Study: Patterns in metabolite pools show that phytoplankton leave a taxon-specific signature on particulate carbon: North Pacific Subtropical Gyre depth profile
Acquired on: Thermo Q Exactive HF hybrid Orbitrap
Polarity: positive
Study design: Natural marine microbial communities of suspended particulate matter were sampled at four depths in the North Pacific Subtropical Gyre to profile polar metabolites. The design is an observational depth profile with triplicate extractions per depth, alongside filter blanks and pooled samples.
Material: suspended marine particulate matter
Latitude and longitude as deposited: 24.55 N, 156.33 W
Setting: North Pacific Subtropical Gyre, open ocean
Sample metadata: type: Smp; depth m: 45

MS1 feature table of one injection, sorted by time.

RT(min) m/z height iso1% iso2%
0.95 287.897 9.2e4 - -
0.95 338.857 7.6e4 - -
0.96 416.178 5.7e5 - -
0.96 450.139 2.8e5 - -
0.96 175.097 2.7e5 - -
0.96 414.163 2.6e5 - -
0.96 189.124 1.7e5 - -
0.96 438.161 1.6e5 - -
0.96 436.145 1.4e5 - -
0.96 198.996 1.3e5 - -
0.96 221.942 8.0e4 - -
0.96 298.880 7.2e4 - -
0.96 142.123 6.1e4 - -
0.96 158.981 6.0e4 - -
0.96 196.046 2.9e5 - -
0.96 183.034 2.6e5 - -
0.96 198.011 1.4e5 - -
0.96 238.094 1.3e5 - -
0.96 214.057 1.3e5 - -
0.96 228.080 6.9e4 - -
0.96 142.901 6.1e4 - -
0.96 111.117 5.5e4 - -
0.97 153.039 3.0e5 - -
0.97 177.014 1.4e5 - -
0.97 242.051 1.3e5 - -
0.97 201.066 9.3e4 - -
0.97 91.028 8.6e4 - -
0.97 167.068 7.9e4 - -
0.97 160.982 2.4e5 - -
0.97 316.978 1.4e5 - -
0.97 236.149 1.3e5 - -
0.97 221.041 1.0e5 - -
0.97 214.943 9.5e4 - -
0.97 226.992 7.9e4 - -
0.97 194.879 7.7e4 - -
0.97 300.877 6.3e4 - -
0.98 119.050 1.8e5 - -
0.98 147.044 1.8e5 - -
0.98 185.031 1.0e5 - -
0.98 247.129 9.6e4 - -
0.98 240.109 9.2e4 - -
0.98 362.770 8.2e4 - -
0.98 332.955 7.8e4 - -
0.98 150.059 7.0e4 - -
0.98 182.516 6.2e4 - -
0.98 115.558 6.0e4 - -
0.98 186.088 5.7e4 - -
0.99 226.045 1.7e5 - -
0.99 91.055 1.6e5 - -
0.99 159.560 1.4e5 - -
0.99 250.056 9.2e4 - -
0.99 284.004 7.6e4 - -
0.99 162.002 7.3e4 - -
0.99 167.549 6.9e4 - -
0.99 267.013 1.2e5 - -
0.99 365.921 5.8e4 - -
1.00 237.075 1.5e5 - -
1.00 156.138 1.4e5 - -
1.00 134.064 1.1e5 - -
1.00 297.933 9.9e4 - -
1.00 266.016 9.7e4 - -
1.00 159.936 8.1e4 - -
1.00 142.939 6.0e5 - -
1.00 218.139 4.6e5 - -
1.00 181.072 3.5e5 - -
1.00 194.140 1.7e5 - -
1.00 280.993 1.3e5 - -
1.00 120.081 7.8e4 - -
1.00 157.122 6.3e4 - -
1.00 185.034 6.0e4 - -
1.01 202.997 2.0e5 - -
1.01 161.598 1.3e5 - -
1.01 208.994 1.1e5 - -
1.01 102.533 1.0e5 - -
1.01 338.183 7.2e4 - -
1.01 237.021 6.1e4 - -
1.01 174.527 1.4e5 - -
1.01 126.006 1.1e5 - -
1.01 357.166 7.7e4 - -
1.01 178.059 7.0e4 - -
1.02 180.575 2.5e5 - -
1.02 203.139 1.8e5 - -
1.02 394.819 8.3e4 - -
1.02 104.031 1.6e5 - -
1.02 285.145 1.2e5 - -
1.02 96.045 7.2e4 - -
1.03 175.079 2.2e5 - -
1.03 185.978 4.7e4 - -
1.04 160.108 6.7e5 - -
1.04 100.113 4.1e5 - -
1.04 222.116 1.2e5 - -
1.04 154.014 1.1e5 - -
1.04 163.019 8.6e4 - -
1.04 291.070 3.8e5 - -
1.04 269.088 2.3e5 - -
1.04 302.917 8.5e4 - -
1.04 290.867 7.5e4 - -
1.04 158.118 7.1e4 - -
1.04 163.012 6.0e4 - -
1.05 125.045 1.5e5 - -
1.05 269.102 1.1e5 - -
1.05 321.846 9.3e4 - -
1.05 290.086 8.5e4 - -
1.05 239.967 5.9e4 - -
1.05 261.145 3.4e5 - -
1.05 101.060 1.8e5 - -
1.05 123.049 1.4e5 - -
1.05 252.046 7.6e4 - -
1.05 166.098 6.8e4 - -
1.05 237.021 5.8e4 - -
1.06 153.041 2.0e5 - -
1.06 187.144 1.9e5 - -
1.06 133.983 1.6e5 - -
1.06 209.102 1.4e5 - -
1.06 129.988 1.1e5 - -
1.06 138.028 1.0e5 - -
1.06 235.170 8.8e4 - -
1.06 296.779 8.4e4 - -
1.06 97.040 6.7e4 - -
1.07 180.062 1.6e5 - -
1.07 180.045 1.6e5 - -
1.07 166.046 1.5e5 - -
1.07 186.028 1.1e5 - -
1.07 185.041 9.8e4 - -
1.07 129.091 8.1e4 - -
1.07 156.113 7.6e4 - -
1.07 136.087 7.4e4 - -
1.07 233.100 5.9e5 - -
1.07 109.050 4.7e5 - -
1.07 238.165 4.4e5 - -
1.07 201.073 3.7e5 - -
1.07 392.288 3.6e5 - -
1.07 198.965 3.2e5 - -
1.07 256.116 3.1e5 - -
1.07 263.098 2.8e5 - -
1.07 284.171 2.1e5 - -
1.07 301.140 2.0e5 - -
1.07 261.095 1.8e5 - -
1.07 201.131 1.7e5 - -
1.07 279.075 1.6e5 - -
1.07 272.171 1.1e5 - -
1.07 118.055 1.1e5 - -
1.07 364.118 9.8e4 - -
1.07 134.081 9.7e4 - -
1.07 187.094 9.4e4 - -
1.07 185.154 8.5e4 - -
1.07 91.028 8.1e4 - -
1.07 157.046 8.0e4 - -
1.07 155.994 8.0e4 - -
1.07 223.989 7.6e4 - -
1.07 129.979 6.6e4 - -
1.07 143.011 5.6e4 - -
1.08 133.086 5.2e5 - -
1.08 137.552 5.2e5 - -
1.08 168.052 4.0e5 - -
1.08 159.028 3.6e5 - -
1.08 177.112 3.5e5 - -
1.08 193.063 3.0e5 - -
1.08 94.544 2.3e5 - -
1.08 184.047 2.1e5 - -
1.08 244.024 1.5e5 - -
1.08 130.562 1.2e5 - -
1.08 140.021 1.1e5 - -
1.08 236.149 1.1e5 - -
1.08 221.008 1.0e5 - -
1.08 338.960 9.9e4 - -
1.08 170.049 9.5e4 - -
1.08 96.045 8.8e4 - -
1.08 227.923 8.0e4 - -
1.08 408.703 7.9e4 - -
1.08 161.096 7.2e4 - -
1.08 226.992 6.7e4 - -
1.08 283.263 6.7e4 - -
1.08 264.047 6.6e4 - -
1.08 196.048 6.6e4 - -
1.08 257.977 5.6e4 - -
1.08 183.037 1.4e5 - -
1.08 111.541 1.2e5 - -
1.08 170.041 8.7e4 - -
1.09 208.040 6.3e5 - -
1.09 127.050 4.0e5 - -
1.09 236.052 1.6e5 - -
1.09 131.064 1.5e5 - -
1.09 354.089 1.1e5 - -
1.09 120.066 1.4e5 - -
1.09 203.077 1.3e5 - -
1.10 185.100 4.4e5 - -
1.10 277.126 2.4e5 - -
1.10 266.166 8.1e4 - -
1.10 253.119 6.8e4 - -
1.10 294.182 1.1e5 - -
1.10 291.831 6.6e4 - -
1.11 152.057 4.1e5 - -
1.11 306.081 2.3e5 - -
1.11 194.041 1.6e5 - -
1.11 289.084 1.0e5 - -
1.11 182.516 6.1e4 - -
1.11 186.039 2.1e5 - -
1.11 165.065 1.6e5 - -
1.11 196.048 6.3e4 - -
1.11 138.055 6.1e4 - -
1.12 180.990 6.2e4 - -
1.12 128.131 4.6e5 - -
1.12 144.048 1.5e5 - -
1.12 173.130 1.4e5 - -
1.12 127.125 1.2e5 - -
1.12 211.003 9.2e4 - -
1.13 129.054 6.1e4 - -
1.13 270.869 5.7e4 - -
1.13 131.049 5.4e4 - -
1.13 91.055 8.2e4 - -
1.14 103.055 3.9e5 - -
1.14 187.144 1.2e5 - -
1.14 149.060 9.5e4 - -
1.14 210.050 8.4e4 - -
1.14 107.050 6.6e4 - -
1.14 162.002 5.7e4 - -
1.14 218.175 6.9e4 - -
1.14 182.081 6.0e4 - -
1.14 107.061 5.3e4 - -
1.15 189.124 7.0e4 - -
1.15 185.031 5.7e4 - -
1.15 216.940 5.0e4 - -
1.16 247.115 1.6e5 - -
1.16 125.082 7.0e4 - -
1.16 162.078 3.1e5 - -
1.16 129.979 6.0e4 - -
1.16 126.990 4.9e4 - -
1.16 150.051 4.7e4 - -
1.17 166.061 1.4e5 - -
1.17 188.165 6.5e4 - -
1.17 150.028 6.0e4 - -
1.17 123.117 5.5e4 - -
1.17 223.989 5.1e4 - -
1.17 91.028 4.7e4 - -
1.17 285.145 2.4e5 - -
1.17 210.061 8.1e4 - -
1.17 268.104 6.6e4 - -
1.17 218.975 5.7e4 - -
1.17 239.034 5.3e4 - -
1.17 159.936 5.0e4 - -
1.17 174.025 4.7e4 - -
1.18 157.122 6.7e4 - -
1.18 153.128 5.7e4 - -
1.18 114.074 4.4e4 - -
1.18 252.109 6.4e5 12 -
1.18 118.069 9.8e4 - -
1.18 158.016 5.4e4 - -
1.18 157.046 4.3e4 - -
1.19 134.064 7.1e4 - -
1.19 214.064 7.1e4 - -
1.19 269.063 5.5e4 - -
1.19 305.121 1.2e5 - -
1.19 101.035 5.1e4 - -
1.19 161.056 4.6e4 - -
1.19 99.075 4.1e4 - -
1.20 187.094 1.2e5 - -
1.20 393.291 4.4e4 - -
1.20 182.067 4.9e5 - -
1.20 127.050 1.6e5 - -
1.20 198.062 1.2e5 - -
1.20 294.145 6.8e4 - -
1.20 129.128 4.9e4 - -
1.21 180.052 1.5e5 - -
1.21 322.188 1.0e5 - -
1.21 239.103 6.4e4 - -
1.21 273.127 5.0e4 - -
1.21 183.102 5.0e4 - -
1.21 241.216 4.7e4 - -
1.21 163.076 4.5e4 - -
1.21 216.096 2.2e5 - -
1.21 155.994 6.1e4 - -
1.22 160.097 4.8e4 - -
1.22 227.201 4.4e4 - -
1.23 157.084 4.6e5 - -
1.23 137.046 3.6e5 - -
1.23 135.102 1.1e5 - -
1.23 275.075 9.5e4 - -
1.23 142.996 4.8e4 - -
1.24 233.150 5.3e4 - -
1.24 201.074 2.6e5 - -
1.24 235.100 7.3e4 - -
1.24 223.058 6.5e4 - -
1.24 101.053 5.6e4 - -
1.24 213.185 4.9e4 - -
1.24 153.077 4.6e4 - -
1.24 137.998 4.4e4 - -
1.24 101.080 4.2e4 - -
1.25 222.697 5.8e4 - -
1.25 359.229 5.3e4 - -
1.25 113.097 4.7e4 - -
1.25 136.062 5.5e5 - -
1.25 249.185 8.8e4 - -
1.25 283.263 5.5e4 - -
1.25 91.028 4.9e4 - -
1.25 208.191 4.3e4 - -
1.25 143.045 4.1e4 - -
1.26 296.606 1.5e5 - -
1.26 139.112 8.1e4 - -
1.26 201.147 8.1e4 - -
1.26 91.059 5.0e4 - -
1.26 104.090 4.5e4 - -
1.26 340.794 4.1e4 - -
1.26 194.878 4.1e4 - -
1.27 253.118 6.7e4 - -
1.27 149.941 5.6e4 - -
1.27 163.098 4.5e4 - -
1.27 263.050 4.2e4 - -
1.27 223.118 9.3e4 - -
1.27 214.115 7.4e4 - -
1.27 170.129 5.7e4 - -
1.27 178.059 5.2e4 - -
1.27 169.086 5.1e4 - -
1.27 129.054 5.0e4 - -
1.28 226.093 1.6e5 - -
1.28 99.081 1.6e5 - -
1.28 122.569 1.2e5 - -
1.28 111.061 1.1e5 - -
1.28 100.064 8.9e4 - -
1.28 268.176 8.9e4 - -
1.28 151.112 4.0e4 - -
1.29 161.096 7.3e4 - -
1.29 157.046 4.9e4 - -
1.29 208.057 4.2e4 - -
1.29 195.994 4.8e4 - -
1.29 199.119 4.1e4 - -
1.30 200.859 5.0e4 - -
1.30 129.979 4.7e4 - -
1.30 174.871 5.5e4 - -
1.30 181.122 5.2e4 - -
1.30 393.291 5.1e4 - -
1.30 283.129 5.0e4 - -
1.31 174.149 2.3e5 - -
1.31 183.100 8.3e4 - -
1.31 101.097 7.0e4 - -
1.31 184.108 5.6e4 - -
1.31 163.075 5.2e4 - -
1.31 167.068 5.0e4 - -
1.31 169.109 3.9e4 - -
1.32 275.110 3.4e5 - -
1.32 256.176 2.3e5 - -
1.32 277.105 1.1e5 - -
1.32 159.113 4.7e4 - -
1.32 175.072 4.0e4 - -
1.32 91.059 3.9e4 - -
1.32 268.104 3.7e5 - -
1.32 290.086 1.2e5 - -
1.32 129.055 9.7e4 - -
1.32 125.096 9.0e4 - -
1.33 231.116 5.9e5 - -
1.33 123.055 4.0e5 - -
1.33 99.045 3.7e5 - -
1.33 143.107 3.7e5 - -
1.33 124.034 3.3e5 - -
1.33 107.071 2.4e5 - -
1.33 115.039 2.1e5 - -
1.33 175.097 1.8e5 - -
1.33 109.029 1.8e5 - -
1.33 131.070 1.3e5 - -
1.33 126.055 1.1e5 - -
1.33 171.102 8.1e4 - -
1.33 107.086 6.1e4 - -
1.33 112.040 5.7e4 - -
1.33 113.096 4.9e4 - -
1.33 138.055 4.9e4 - -
1.33 305.121 2.1e5 - -
1.33 201.110 1.4e5 - -
1.34 321.152 7.6e4 - -
1.34 287.110 7.5e4 - -
1.34 157.046 5.1e4 - -
1.34 141.085 4.3e4 - -
1.34 201.147 1.1e5 - -
1.34 215.980 4.3e4 - -
1.35 180.575 2.1e5 - -
1.35 110.522 1.2e5 - -
1.36 116.017 4.5e5 - -
1.36 232.155 9.6e4 - -
1.36 279.084 5.9e4 - -
1.36 119.046 5.2e4 - -
1.36 311.124 9.2e4 - -
1.37 127.050 3.2e5 - -
1.37 174.064 1.1e5 - -
1.37 204.160 8.8e4 - -
1.37 311.073 6.2e4 - -
1.37 135.081 4.5e4 - -
1.37 166.098 1.0e5 - -
1.37 267.918 6.1e4 - -
1.37 269.063 5.8e4 - -
1.38 180.575 2.1e5 - -
1.38 170.129 2.1e5 - -
1.38 178.073 1.3e5 - -
1.38 155.993 6.4e4 - -
1.38 150.051 5.9e4 - -
1.38 150.028 5.3e4 - -
1.38 223.058 4.5e4 - -
1.38 356.086 4.1e4 - -
1.38 158.016 3.9e4 - -
1.38 266.160 1.6e5 - -
1.38 97.040 9.9e4 - -
1.38 237.124 7.0e4 - -
